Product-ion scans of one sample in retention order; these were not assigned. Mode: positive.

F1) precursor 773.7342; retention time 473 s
242.042:5 292.074:13 466.275:9 512.205:15 528.234:7 529.786:7 530.188:100 531.188:37 535.178:9 536.133:17

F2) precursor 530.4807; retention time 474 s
244.076:18 246.064:16 277.024:16 292.052:100 293.020:14 321.058:19 466.226:96 467.193:28 512.200:94 513.225:41

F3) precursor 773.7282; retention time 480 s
528.152:50 529.219:21 530.151:100 531.187:27 534.133:20 535.102:13 536.154:20 753.335:17 753.953:13 754.315:19

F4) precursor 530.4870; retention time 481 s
242.087:16 277.048:19 292.050:64 293.077:15 466.185:60 467.289:24 511.329:34 512.245:100 513.242:29 514.244:19

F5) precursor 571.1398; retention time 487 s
520.982:10 522.021:16 523.017:13 525.049:28 539.061:13 540.027:14 553.013:100 553.955:65 554.957:28 555.999:27

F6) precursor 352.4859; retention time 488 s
240.198:6 275.288:8 282.239:14 292.290:41 293.285:8 309.289:9 310.289:34 333.255:6 334.297:100 335.292:12

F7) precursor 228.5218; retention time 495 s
115.147:61 135.146:37 141.053:24 154.959:48 156.928:45 181.067:44 191.132:90 209.108:100 211.084:39

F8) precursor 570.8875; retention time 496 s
511.032:33 536.956:25 539.003:74 540.009:27 540.974:26 553.027:60 553.972:67 554.999:38 555.932:100 556.938:32

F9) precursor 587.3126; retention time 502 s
302.976:11 313.014:9 331.013:81 331.953:12 427.313:9 527.002:26 527.998:13 554.949:100 555.954:29 558.924:6

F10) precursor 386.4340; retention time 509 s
308.209:3 350.301:38 351.267:11 352.295:3 368.292:100 369.300:20 370.369:5

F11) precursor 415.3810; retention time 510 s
119.138:100 127.047:5 133.114:14 247.046:6 277.115:9 278.060:7 279.096:10 295.080:34 396.342:18 397.126:13

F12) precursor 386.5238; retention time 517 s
324.357:5 326.258:3 342.332:3 350.307:41 351.343:5 367.261:15 368.286:100 368.946:2 369.327:10

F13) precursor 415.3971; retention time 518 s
119.134:100 127.138:14 133.024:17 277.099:14 294.986:34 310.125:16 396.286:63 397.118:19 397.331:14 398.297:26

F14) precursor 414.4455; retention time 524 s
324.271:24 325.274:6 326.264:12 334.327:5 352.310:64 353.297:18 378.330:12 395.328:27 396.281:100 397.306:28

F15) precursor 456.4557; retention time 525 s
177.132:5 238.109:7 299.162:4 366.262:4 420.335:21 421.314:11 437.305:18 438.349:100 439.297:54 440.294:12

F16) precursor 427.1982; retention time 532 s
173.111:24 174.094:15 186.104:3 196.124:9 214.114:8 243.256:4 245.151:100 246.212:16 297.223:3 314.106:11

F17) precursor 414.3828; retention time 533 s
323.267:9 324.286:27 325.313:6 326.226:9 352.318:50 353.269:20 378.343:8 395.308:25 396.297:100 397.240:26

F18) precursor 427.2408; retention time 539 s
173.109:46 174.130:17 231.155:33 245.187:100 246.138:17 314.201:21 407.302:28 408.340:52 409.250:35 410.335:16

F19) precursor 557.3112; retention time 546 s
214.133:6 511.089:3 513.034:7 514.049:3 525.012:41 526.018:33 527.030:9 539.003:100 540.010:32 540.981:7

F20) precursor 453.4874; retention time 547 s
175.128:33 176.145:4 409.321:5 418.299:11 419.313:6 426.415:5 434.277:13 435.294:7 436.295:100 437.320:28

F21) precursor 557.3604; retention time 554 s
214.034:2 287.014:3 513.012:6 525.028:35 526.024:28 527.028:8 538.300:3 538.978:100 540.034:31 541.044:6

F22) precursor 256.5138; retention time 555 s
137.074:6 153.202:32 163.048:36 190.135:17 219.231:45 233.799:41 237.157:100 238.272:56 239.155:34

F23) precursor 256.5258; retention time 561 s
107.126:9 185.203:12 199.023:15 212.254:22 219.144:18 220.194:17 233.826:10 237.168:100 238.165:15 240.304:10

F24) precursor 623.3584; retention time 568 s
369.144:49 423.142:100 424.131:17 477.223:74 495.191:38 551.192:71 552.157:23 569.173:80 604.496:45 605.466:19

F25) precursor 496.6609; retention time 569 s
236.120:6 338.374:2 395.230:3 462.367:3 477.417:2 478.349:100 479.314:35 480.324:14

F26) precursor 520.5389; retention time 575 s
184.072:26 502.302:100 503.297:28 504.294:5

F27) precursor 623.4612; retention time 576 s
423.139:49 477.291:22 492.460:64 493.526:29 495.288:23 551.242:24 569.266:22 604.426:100 605.480:68 606.426:32

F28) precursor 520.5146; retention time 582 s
184.047:39 437.361:3 448.393:3 462.653:3 475.153:4 500.446:4 501.163:3 502.267:100 503.290:42 504.316:8

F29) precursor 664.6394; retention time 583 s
263.063:4 551.231:14 552.243:5 553.189:5 606.237:34 607.210:11 645.314:5 646.272:100 647.278:41 648.291:8

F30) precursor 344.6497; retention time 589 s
120.141:100 129.152:10 163.062:18 240.227:13 244.969:47 266.271:10 282.287:13 320.730:11 325.269:11 326.319:27

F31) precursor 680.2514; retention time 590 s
354.167:6 551.233:5 565.217:10 566.278:6 567.273:12 578.250:6 581.260:4 660.343:6 661.285:4 678.291:100

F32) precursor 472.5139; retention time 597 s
274.108:3 316.146:12 317.121:2 454.288:100 455.277:31 456.260:7

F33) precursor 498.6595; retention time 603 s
236.125:10 404.412:2 480.326:100 481.331:37 482.324:7

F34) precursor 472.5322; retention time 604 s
316.120:7 359.161:5 360.184:3 440.344:26 441.331:8 453.334:3 454.263:100 455.260:33 456.257:10

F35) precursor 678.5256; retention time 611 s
551.264:4 565.240:12 566.304:5 620.249:79 621.228:30 622.254:7 659.374:13 660.269:100 661.265:31 662.241:8

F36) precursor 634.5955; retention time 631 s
308.138:24 336.156:41 337.119:11 354.177:8 421.201:29 449.220:13 521.238:100 522.224:26 549.214:33 550.232:10

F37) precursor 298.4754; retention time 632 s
109.115:19 125.022:11 148.115:17 186.007:29 187.113:8 244.271:8 271.105:39 279.183:100 280.231:20 288.178:16

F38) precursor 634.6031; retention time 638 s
308.135:22 336.145:30 421.215:23 422.193:6 449.268:11 521.202:100 522.251:24 549.225:23 550.303:8 617.228:6

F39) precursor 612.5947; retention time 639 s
186.114:16 196.122:100 214.132:43 215.146:12 399.133:11 481.334:15 498.310:26 499.288:72 500.319:15 584.288:22

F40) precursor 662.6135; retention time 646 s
218.142:8 336.148:62 337.190:18 338.104:3 354.133:13 449.239:26 450.232:9 549.248:100 550.214:37 551.212:5

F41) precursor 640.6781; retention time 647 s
196.120:100 197.141:11 214.111:49 427.231:32 428.203:6 445.216:6 527.249:30 528.315:10 612.295:18 613.263:6

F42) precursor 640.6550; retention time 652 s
186.113:10 196.098:100 197.144:9 214.121:46 427.259:23 428.208:14 445.244:6 527.289:31 528.214:18 612.281:10

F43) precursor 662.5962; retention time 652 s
218.158:6 236.176:3 336.155:63 337.136:13 354.137:6 449.246:26 450.201:6 549.232:100 550.260:35 551.242:7

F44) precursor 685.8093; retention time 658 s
196.144:12 214.146:3 427.257:2 527.262:3 612.334:3 640.317:100 641.282:30 642.311:8

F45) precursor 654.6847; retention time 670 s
196.127:78 210.155:100 211.135:16 214.107:53 228.108:31 427.245:23 441.231:22 541.235:29 542.271:17 626.240:21

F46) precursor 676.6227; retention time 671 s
336.148:55 337.179:12 350.160:23 449.190:12 463.237:20 464.206:8 549.245:38 550.242:17 563.256:100 564.224:31

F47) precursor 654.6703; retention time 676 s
196.135:100 210.171:80 211.206:16 214.083:61 228.134:32 441.177:32 527.233:21 541.276:46 542.259:23 626.392:24

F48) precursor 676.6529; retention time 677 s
336.161:56 350.171:24 351.168:9 449.240:9 463.201:19 464.248:9 549.251:50 550.268:18 563.254:100 564.235:36

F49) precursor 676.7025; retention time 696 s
336.134:52 337.150:13 350.173:29 351.165:11 449.231:13 463.238:30 549.216:50 550.262:20 563.269:100 564.257:42

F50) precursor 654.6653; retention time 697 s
196.120:69 210.133:100 211.211:14 214.094:48 228.146:27 441.203:19 527.268:27 541.234:35 542.235:15 626.177:16

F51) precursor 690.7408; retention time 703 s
336.172:38 350.190:79 351.187:16 368.254:15 463.231:30 477.265:12 563.269:100 564.262:57 577.274:55 578.266:24

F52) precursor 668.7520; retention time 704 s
196.137:22 210.143:100 211.156:13 214.116:16 228.120:38 441.302:19 455.306:8 541.294:22 555.234:13 640.200:15

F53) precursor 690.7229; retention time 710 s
336.166:31 337.131:11 350.175:62 351.201:19 463.231:18 477.268:13 563.249:100 564.248:32 577.235:52 578.294:18

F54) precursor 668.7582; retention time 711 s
196.108:13 210.138:100 211.149:12 214.089:13 228.169:32 441.264:17 455.234:6 541.228:32 542.269:8 640.342:10

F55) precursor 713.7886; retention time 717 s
210.151:14 228.152:4 441.226:2 541.353:3 668.314:100 669.306:34 670.294:7

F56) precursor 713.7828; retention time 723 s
210.177:16 214.259:2 228.160:4 441.236:2 541.217:2 640.370:2 668.329:100 669.306:37 670.302:10

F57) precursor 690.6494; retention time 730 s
336.133:47 350.180:69 351.178:19 368.131:12 463.245:25 477.246:17 563.254:100 564.249:31 577.288:65 578.224:18

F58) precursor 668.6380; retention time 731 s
196.122:29 210.111:100 211.155:15 214.130:23 228.092:25 441.170:18 455.200:10 541.247:27 555.207:7 640.332:19

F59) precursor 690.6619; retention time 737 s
232.122:11 336.155:28 350.174:65 351.189:21 368.196:16 463.221:22 563.255:100 564.284:42 577.271:62 578.265:23

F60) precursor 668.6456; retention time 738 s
196.115:16 210.122:100 211.168:15 214.085:15 228.138:32 441.232:14 455.238:10 541.259:27 555.269:9 640.279:15

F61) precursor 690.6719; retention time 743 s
336.142:28 350.163:66 351.186:18 368.167:10 463.257:25 477.283:10 563.260:100 564.255:43 577.262:65 578.261:21

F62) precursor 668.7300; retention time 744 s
196.150:19 210.152:100 211.131:11 214.114:11 228.131:44 441.210:20 455.271:13 541.267:29 555.260:15 640.292:13

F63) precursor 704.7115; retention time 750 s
232.122:9 250.098:3 350.182:59 351.199:15 368.163:10 477.280:22 478.232:10 577.272:100 578.237:42 579.268:7

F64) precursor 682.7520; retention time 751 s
200.154:5 210.149:100 211.165:9 228.141:37 455.268:17 456.273:5 473.198:6 555.278:31 556.302:7 654.352:9

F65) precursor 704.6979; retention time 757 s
232.104:11 350.172:59 351.167:24 368.131:10 477.251:27 478.246:7 577.277:100 578.277:42 579.257:9 591.261:5

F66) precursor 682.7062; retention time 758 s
200.177:4 210.138:100 211.170:11 224.225:4 228.120:34 229.195:8 455.231:22 555.215:29 556.200:9 654.301:5

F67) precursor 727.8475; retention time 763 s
210.169:19 211.129:3 228.128:8 435.256:2 455.298:3 555.264:5 682.356:100 683.304:40 684.300:8

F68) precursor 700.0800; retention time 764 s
682.362:100 683.282:43 684.357:8

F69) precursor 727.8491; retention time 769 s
210.145:19 228.110:5 435.304:3 455.268:4 555.256:7 682.372:100 683.318:40 684.333:7

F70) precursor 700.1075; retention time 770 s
654.364:2 682.355:100 683.303:40 684.396:7

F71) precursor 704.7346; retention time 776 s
232.109:11 350.185:58 351.148:19 352.123:5 368.209:10 477.274:21 478.304:7 577.267:100 578.276:32 579.194:5

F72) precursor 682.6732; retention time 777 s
200.161:5 210.143:100 211.141:12 228.121:33 328.107:6 455.268:22 456.257:8 555.264:38 556.258:10 654.335:9

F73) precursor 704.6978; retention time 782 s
232.106:10 350.180:66 351.167:26 368.148:13 369.175:4 477.259:26 478.280:12 577.285:100 578.256:44 579.263:6

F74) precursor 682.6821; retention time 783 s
200.103:8 210.119:100 211.123:14 228.139:47 229.225:5 455.223:27 456.263:8 555.291:38 556.279:12 654.313:13

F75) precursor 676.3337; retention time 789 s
336.165:69 337.130:11 350.175:26 449.179:11 463.218:21 549.219:45 550.238:16 563.247:100 564.226:32 565.276:10

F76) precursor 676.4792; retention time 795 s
336.171:58 337.179:13 350.126:28 354.174:10 449.233:11 463.236:19 549.240:44 550.250:10 563.256:100 564.227:29

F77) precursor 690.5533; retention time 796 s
232.095:14 336.173:30 350.181:72 351.149:14 463.257:33 477.325:16 563.233:100 564.286:31 577.294:60 578.241:18

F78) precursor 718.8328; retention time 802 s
350.190:19 351.191:8 364.181:56 365.168:21 477.277:9 491.277:15 492.299:7 591.283:100 592.273:47 593.259:7

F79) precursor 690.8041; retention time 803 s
232.112:12 336.146:25 350.179:66 351.173:18 368.230:16 463.238:24 563.291:100 564.244:29 577.272:53 578.275:17

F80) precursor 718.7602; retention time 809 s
350.214:20 351.168:5 364.194:43 365.185:12 382.208:6 477.281:6 491.296:19 591.301:100 592.285:37 593.273:6

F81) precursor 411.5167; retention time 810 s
173.093:39 191.119:34 251.162:32 269.175:82 285.138:100 341.177:30 353.287:55 354.202:31 393.246:82 395.330:56

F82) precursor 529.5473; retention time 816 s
369.267:29 449.272:31 482.207:34 483.175:29 495.251:42 509.350:80 510.356:100 511.323:30 512.355:61 527.171:37

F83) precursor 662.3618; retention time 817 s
218.151:7 336.155:63 337.160:17 354.135:8 449.245:28 450.211:8 549.253:100 550.247:29 551.293:15 607.352:10

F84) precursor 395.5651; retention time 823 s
251.177:26 269.220:39 271.212:14 293.202:30 307.203:20 311.201:100 312.198:27 325.264:15 377.295:100 378.306:26

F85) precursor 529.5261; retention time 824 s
350.314:5 448.208:12 449.247:14 451.163:6 483.212:13 485.196:24 510.397:16 511.273:10 512.353:100 513.356:31

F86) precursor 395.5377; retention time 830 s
251.165:31 269.155:33 293.206:51 296.301:15 307.159:18 311.235:100 335.254:16 376.301:41 377.315:96 378.244:21

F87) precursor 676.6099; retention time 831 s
336.161:55 337.184:13 350.213:32 354.168:9 449.210:13 463.239:18 549.241:41 550.269:14 563.245:100 564.239:32

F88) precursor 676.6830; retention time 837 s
336.163:53 337.142:15 350.163:36 351.175:10 449.225:11 463.241:22 549.260:58 550.256:17 563.249:100 564.261:39

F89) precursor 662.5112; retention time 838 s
336.150:68 337.127:13 354.138:9 449.220:26 450.247:8 549.225:100 550.232:31 551.219:13 607.303:17 660.420:24

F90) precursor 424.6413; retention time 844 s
128.113:3 296.365:10 350.387:15 351.364:4 360.375:5 396.419:6 397.415:3 406.368:100 407.298:32 408.351:5

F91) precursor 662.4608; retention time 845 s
218.132:7 336.171:50 337.127:10 449.201:23 450.208:9 549.251:100 550.273:29 551.236:14 607.311:14 660.472:19

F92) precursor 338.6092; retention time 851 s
135.155:8 163.212:9 209.171:7 212.225:8 254.283:8 282.295:7 303.303:93 304.341:24 321.278:100 322.239:18

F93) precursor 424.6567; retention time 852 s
296.323:8 309.344:3 338.327:3 350.323:13 351.289:8 360.403:5 396.345:4 406.358:100 407.368:30 408.292:6

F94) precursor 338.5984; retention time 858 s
121.139:9 123.157:7 135.147:8 149.108:8 163.183:10 282.322:11 303.301:92 304.298:20 321.301:100 322.231:17

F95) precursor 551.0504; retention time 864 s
296.309:4 298.344:100 299.365:16

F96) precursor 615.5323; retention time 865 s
195.087:28 196.050:4 335.188:100 336.183:17 357.037:2 357.950:2 549.262:5 557.358:2 597.089:3 598.342:3

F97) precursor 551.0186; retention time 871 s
296.338:3 298.328:100 299.351:33 393.265:3 433.253:2 491.291:4 506.141:2 532.488:2 534.415:3 549.246:3

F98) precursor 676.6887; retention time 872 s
336.126:66 337.175:22 350.154:30 449.215:17 463.296:17 549.258:55 550.260:24 563.214:100 564.239:40 565.172:12

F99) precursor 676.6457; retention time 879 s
336.148:57 337.108:14 350.150:24 449.277:14 463.245:26 549.235:36 550.218:14 563.252:100 564.256:35 674.477:31

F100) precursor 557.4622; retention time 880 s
371.089:24 431.198:27 439.235:25 471.227:28 501.192:20 528.270:41 538.958:20 539.381:100 540.318:27 541.339:37

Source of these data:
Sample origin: Fungi
Instrument: amaZon X
Preparation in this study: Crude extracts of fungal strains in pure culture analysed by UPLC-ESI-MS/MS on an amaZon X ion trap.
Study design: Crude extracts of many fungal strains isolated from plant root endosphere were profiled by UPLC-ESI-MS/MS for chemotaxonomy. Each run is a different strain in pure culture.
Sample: setting: root endosphere isolate; method: UPLC-ESI-MS/MS, amaZon X; material: crude extract of pure fungal culture
Dataset: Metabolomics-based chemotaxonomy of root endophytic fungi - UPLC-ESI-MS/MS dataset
